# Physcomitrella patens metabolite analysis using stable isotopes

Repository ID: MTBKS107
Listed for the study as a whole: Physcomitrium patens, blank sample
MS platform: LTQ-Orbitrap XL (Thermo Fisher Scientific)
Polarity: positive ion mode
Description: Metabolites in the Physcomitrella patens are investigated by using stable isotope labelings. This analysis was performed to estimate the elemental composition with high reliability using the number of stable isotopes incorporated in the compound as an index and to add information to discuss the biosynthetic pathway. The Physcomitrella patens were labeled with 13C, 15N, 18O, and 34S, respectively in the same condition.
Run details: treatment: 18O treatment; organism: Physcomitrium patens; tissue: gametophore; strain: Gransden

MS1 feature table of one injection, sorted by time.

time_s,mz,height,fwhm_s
2245,205.107,1.8e4,37
2245,941.620,1.5e4,215
2251,304.300,2.2e4,11
2254,599.410,7.4e4,19
2254,603.418,6.4e4,16
2256,432.238,1.0e5,16
2256,418.223,7.4e4,13
2256,404.207,4.0e4,16
2256,607.427,1.7e4,19
2259,557.299,1.6e4,32
2262,634.408,2.8e4,60
2264,654.434,1.6e4,40
2267,172.170,2.9e4,19
2270,779.567,2.3e4,214
2272,330.337,1.4e5,11
2272,363.293,1.9e4,237
2275,542.324,3.1e4,11
2283,286.310,2.1e4,11
2289,346.332,3.3e4,14
2289,311.185,1.8e4,16
2300,524.371,2.3e4,42
2300,257.193,1.8e4,156
2300,499.327,1.4e4,11
2302,696.417,7.2e4,14
2302,679.390,7.0e4,11
2302,661.379,3.0e4,11
2305,542.324,1.6e4,11
2308,1133.678,7.0e4,47
2308,720.416,2.1e4,11
2308,112.018,1.8e4,34
2308,703.390,1.6e4,11
2308,850.760,1.6e4,37
2311,361.277,1.6e4,169
2311,406.335,1.5e4,215
2314,851.011,2.1e4,47
2314,264.217,1.8e4,20
2314,247.190,1.4e4,17
2317,158.961,7.2e4,25
2317,728.486,6.0e4,39
2317,227.983,4.5e4,23
2317,199.988,3.5e4,25
2317,472.250,1.6e4,53
2319,494.324,1.5e4,14
2322,344.316,2.1e4,17
2325,852.013,1.5e4,45
2328,223.096,1.7e4,14
2331,509.287,1.5e4,36
2336,325.256,1.5e4,611
2339,327.008,2.2e4,19
2342,1160.886,3.4e4,30
2342,1160.636,2.5e4,30
2342,329.005,1.8e4,22
2347,696.417,2.3e4,14
2347,720.416,1.9e4,14
2347,583.415,1.7e4,25
2350,1161.387,3.5e4,25
2350,1160.385,1.6e4,30
2352,471.295,1.6e4,11
2352,506.333,1.5e4,16
2361,478.293,3.4e4,11
2363,502.293,1.2e5,14
2363,255.196,1.4e4,19
2369,393.286,5.5e4,16
2369,357.246,4.3e4,196
2369,376.260,3.6e4,16
2369,257.190,2.3e4,16
2369,421.317,2.2e4,16
2369,477.344,1.8e4,16
2369,463.328,1.6e4,16
2377,275.201,3.7e4,19
2383,276.269,1.5e4,11
2385,404.319,6.7e4,220
2391,391.307,1.4e4,141
2391,361.277,1.4e4,70
2394,672.417,8.0e4,14
2396,655.390,1.0e5,14
2396,637.380,3.3e4,14
2396,493.337,2.0e4,14
2396,475.327,1.5e4,11
2402,360.265,1.4e4,289
2404,978.615,7.7e4,158
2407,376.288,5.3e4,220
2410,390.303,7.0e4,178
2410,271.209,1.7e4,210
2413,288.253,1.3e5,14
2413,979.618,5.4e4,130
2413,799.536,4.0e4,155
2413,961.589,2.3e4,133
2413,638.486,1.6e4,125
2415,601.414,1.1e5,16
2415,599.410,7.9e4,16
2415,605.423,3.4e4,16
2421,359.261,7.2e4,350
2421,483.751,2.3e4,104
2421,381.243,1.5e4,194
2424,800.539,1.9e4,161
2426,708.512,2.7e4,154
2426,392.319,1.6e4,181
2429,637.483,3.3e4,163
2429,475.264,2.8e4,174
